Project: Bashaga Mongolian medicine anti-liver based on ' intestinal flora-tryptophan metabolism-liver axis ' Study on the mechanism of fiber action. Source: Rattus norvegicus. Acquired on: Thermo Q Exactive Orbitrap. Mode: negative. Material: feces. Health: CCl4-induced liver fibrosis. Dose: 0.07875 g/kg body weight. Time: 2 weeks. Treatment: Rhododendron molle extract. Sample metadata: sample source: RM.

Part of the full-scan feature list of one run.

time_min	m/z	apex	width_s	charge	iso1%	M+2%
6.14	465.2973	2.3e5	11	-	-	-
6.14	748.3879	1.9e5	9	-	-	-
6.14	455.2673	1.7e5	9	-	-	-
6.14	361.2055	1.5e5	17	-	-	-
6.14	419.2916	1.4e5	19	-	-	-
6.14	401.2806	1.0e5	9	-	-	-
6.14	359.2261	8.4e4	6	-	-	-
6.14	325.1655	6.2e4	28	-	-	-
6.14	221.8418	4.1e4	15	-	-	-
6.17	549.2888	1.7e5	13	1	30	-
6.17	475.3434	1.4e5	17	-	-	-
6.17	476.2636	1.2e5	9	1	38	-
6.17	501.2861	9.0e4	13	-	-	-
6.17	545.3136	6.5e4	21	-	-	-
6.17	659.4731	5.6e4	15	-	-	-
6.21	638.3305	4.2e5	19	1	41	-
6.21	191.8542	3.5e5	90	-	-	-
6.21	537.2156	2.3e5	13	-	-	-
6.21	533.3482	1.5e5	9	-	-	-
6.21	222.8736	1.5e5	82	-	-	-
6.21	483.3123	1.5e5	15	-	-	-
6.21	401.1998	1.2e5	9	-	-	-
6.21	357.2645	1.1e5	13	-	-	-
6.21	551.2680	1.0e5	11	-	-	-
6.21	500.3338	9.5e4	9	-	-	-
6.21	564.3366	7.9e4	11	-	-	-
6.21	281.1756	5.7e4	11	-	-	-
6.21	155.8959	3.3e4	34	-	-	-
6.25	877.6189	1.6e5	11	-	-	-
6.25	158.8456	1.4e5	49	-	-	-
6.25	224.8706	1.2e5	84	-	-	-
6.25	508.2003	1.1e5	13	-	-	-
6.25	589.2304	8.6e4	13	-	-	-
6.25	653.3716	7.5e4	9	-	-	-
6.25	622.1904	7.2e4	15	-	-	-
6.25	134.8740	3.4e4	58	-	-	-
6.25	301.0329	3.0e4	23	-	-	-
6.28	541.3148	4.9e5	9	-	-	-
6.28	521.2427	4.8e5	15	1	24	-
6.28	497.3486	4.8e5	21	1	32	-
6.28	558.3046	3.8e5	9	1	22	-
6.28	475.2475	2.7e5	15	1	16	-
6.28	505.2392	2.5e5	13	1	25	-
6.28	139.8716	2.4e5	82	-	-	-
6.28	552.1270	2.3e5	13	1	30	88
6.28	534.1920	2.3e5	15	-	-	-
6.28	345.2102	2.2e5	15	-	-	-
6.28	527.2600	2.0e5	17	1	35	-
6.28	383.2417	1.9e5	15	-	-	-
6.28	516.1502	1.9e5	11	1	49	-
6.28	559.1964	1.8e5	13	-	-	-
6.28	667.4763	1.6e5	9	1	60	-
6.28	449.2435	1.5e5	13	-	-	-
6.28	491.2782	1.5e5	21	1	18	-
6.28	863.6029	1.4e5	9	1	79	-
6.28	539.2167	1.3e5	13	-	-	-
6.28	505.2642	1.3e5	19	-	-	-
6.28	403.2486	1.3e5	11	-	-	-
6.28	544.1766	1.1e5	11	-	-	-
6.28	484.2781	1.1e5	28	-	-	-
6.28	599.1976	1.0e5	9	-	-	-
6.28	481.1815	1.0e5	9	-	-	-
6.28	211.1333	9.3e4	19	-	-	-
6.28	563.2678	9.2e4	17	-	-	-
6.28	841.6182	9.2e4	9	-	-	-
6.28	598.1922	8.8e4	11	-	-	-
6.28	538.2343	7.7e4	13	-	-	-
6.28	544.2507	6.7e4	11	-	-	-
6.28	539.2682	6.3e4	17	-	-	-
6.28	532.2137	5.9e4	11	-	-	-
6.28	341.1596	5.0e4	9	-	-	-
6.28	170.8361	4.3e4	17	-	-	-
6.28	163.8385	3.8e4	30	-	-	-
6.32	417.2284	3.6e5	13	1	29	-
6.32	287.2227	3.2e5	9	-	-	-
6.32	567.2631	2.4e5	9	-	-	-
6.32	492.2345	2.3e5	11	-	-	-
6.32	555.3303	2.0e5	8	-	-	-
6.32	509.2242	1.6e5	9	-	-	-
6.32	480.2240	1.5e5	13	-	-	-
6.32	563.3356	8.2e4	32	-	-	-
6.32	337.2383	8.1e4	17	-	-	-
6.32	549.2526	8.1e4	19	-	-	-
6.32	365.2333	6.7e4	8	-	-	-
6.32	657.4581	5.4e4	15	-	-	-
6.32	451.2700	3.1e4	15	-	-	-
6.35	427.2098	1.9e5	8	-	-	-
6.35	201.8013	1.6e5	32	-	-	-
6.35	309.2069	1.5e5	17	-	-	-
6.35	299.2589	1.3e5	13	-	-	-
6.35	531.2998	1.3e5	15	-	-	-
6.35	433.2957	7.3e4	11	-	-	-
6.35	537.3791	7.1e4	60	-	-	-
6.35	351.1842	7.1e4	15	-	-	-
6.35	405.2291	6.6e4	11	-	-	-
6.35	243.1962	6.4e4	21	-	-	-
6.35	561.3864	5.7e4	11	-	-	-
6.35	595.4211	5.4e4	54	-	-	-
6.35	465.2851	4.6e4	52	-	-	-
6.35	623.3249	4.3e4	13	-	-	-
6.35	351.2178	4.1e4	19	-	-	-
6.35	357.2282	3.6e4	17	-	-	-
6.35	493.2626	3.4e4	36	-	-	-
6.39	551.3044	3.0e5	15	1	35	-
6.39	455.3165	2.6e5	8	1	39	-
6.39	638.2178	1.7e5	8	-	-	-
6.39	471.3440	1.6e5	11	-	-	-
6.39	665.2370	1.5e5	6	-	-	-
6.39	431.3165	1.4e5	8	-	-	-
6.39	611.1989	9.5e4	8	-	-	-
6.39	543.3350	9.0e4	11	-	-	-
6.39	164.9262	8.7e4	28	-	-	-
6.39	401.2337	8.6e4	15	-	-	-
6.39	615.2841	8.0e4	8	-	-	-
6.39	637.4312	6.5e4	62	-	-	-
6.39	464.3101	5.8e4	21	-	-	-
6.39	480.3416	5.7e4	19	-	-	-
6.39	362.8752	5.3e4	75	-	-	-
6.39	341.2331	4.8e4	13	-	-	-
6.42	507.3323	4.9e5	13	1	32	-
6.42	420.2503	4.7e5	11	-	-	-
6.42	374.2447	4.6e5	9	-	-	-
6.42	461.3274	3.8e5	36	1	33	-
6.42	535.1997	3.6e5	8	-	-	-
6.42	102.9474	2.0e5	62	-	-	-
6.42	570.3045	2.0e5	13	1	39	-
6.42	500.3100	1.8e5	11	-	-	-
6.42	485.2918	1.8e5	15	-	-	-
6.42	389.2006	1.7e5	9	-	-	-
6.42	163.9277	1.4e5	50	-	-	-
6.42	578.1814	1.2e5	6	-	-	-
6.42	423.2750	1.0e5	41	1	37	-
6.42	550.1109	9.4e4	11	-	-	-
6.42	552.1079	8.9e4	13	-	-	-
6.42	333.2070	8.2e4	13	-	-	-
6.42	144.9421	6.7e4	26	-	-	-
6.42	470.3221	6.5e4	8	-	-	-
6.42	200.8495	6.4e4	79	-	-	-
6.42	576.2028	4.9e4	13	-	-	-
6.42	445.2580	4.9e4	13	-	-	-
6.42	154.9317	4.8e4	41	-	-	-
6.42	480.3784	4.3e4	19	-	-	-
6.42	525.3793	3.9e4	24	-	-	-
6.42	279.7965	3.4e4	24	-	-	-
6.42	118.9650	3.3e4	28	-	-	-
6.42	175.8274	3.2e4	11	-	-	-
6.42	481.2996	2.7e4	15	-	-	-
6.46	186.8967	4.4e5	84	-	-	-
6.46	185.8647	2.1e5	94	-	-	-
6.46	159.8776	1.5e5	88	-	-	-
6.46	242.0277	1.3e5	9	-	-	-
6.46	643.3234	1.3e5	9	-	-	-
6.46	626.3329	6.5e4	9	-	-	-
6.46	437.2400	6.4e4	9	-	-	-
6.46	640.4502	6.1e4	58	-	-	-
6.46	521.2940	5.0e4	19	-	-	-
6.46	541.3745	4.2e4	28	-	-	-
6.46	105.9590	3.6e4	24	-	-	-
6.46	421.2960	3.3e4	11	-	-	-
6.46	465.2313	2.9e4	11	-	-	-
6.49	469.2959	4.5e5	11	1	34	-
6.49	453.2316	4.0e5	13	1	27	-
6.49	265.2173	1.6e5	11	-	-	-
6.49	501.2889	1.2e5	11	-	-	-
6.49	659.3178	1.1e5	15	-	-	-
6.49	339.2538	8.2e4	19	-	-	-
6.49	468.3064	6.5e4	9	-	-	-
6.49	466.3253	5.9e4	15	-	-	-
6.49	443.3017	4.5e4	15	-	-	-
6.49	583.3844	2.6e4	13	-	-	-
6.53	283.1914	2.9e5	11	-	-	-
6.53	531.3323	1.5e5	11	1	46	-
6.53	176.0344	4.2e4	52	-	-	-
6.53	218.8757	3.5e4	17	-	-	-
6.53	321.9039	2.9e4	24	-	-	-
6.57	249.1131	1.2e5	11	-	-	-
6.57	417.3007	8.0e4	9	-	-	-
6.57	527.2685	7.9e4	11	-	-	-
6.57	469.3161	7.6e4	17	-	-	-
6.57	977.5934	6.3e4	11	-	-	-
6.57	325.2019	3.5e4	30	-	-	-
6.57	112.9979	3.3e4	47	-	-	-
6.57	308.8637	3.3e4	17	-	-	-
6.57	553.3388	3.2e4	15	-	-	-
6.60	433.2593	4.9e5	9	1	26	-
6.60	475.3434	3.0e5	24	1	38	-
6.60	388.3067	1.7e5	13	1	27	-
6.60	213.9159	1.4e5	30	-	-	-
6.60	361.2420	1.0e5	11	-	-	-
6.60	533.1842	9.9e4	9	-	-	-
6.60	287.1651	8.4e4	9	-	-	-
6.60	207.8361	7.6e4	24	-	-	-
6.60	211.9460	5.4e4	39	-	-	-
6.60	375.2201	4.8e4	9	-	-	-
6.60	178.9480	4.0e4	19	-	-	-
6.60	269.1217	3.9e4	15	-	-	-
6.60	324.8460	3.9e4	24	-	-	-
6.60	349.2020	3.8e4	24	-	-	-
6.60	383.1895	3.8e4	11	-	-	-
6.60	148.9177	3.7e4	34	-	-	-
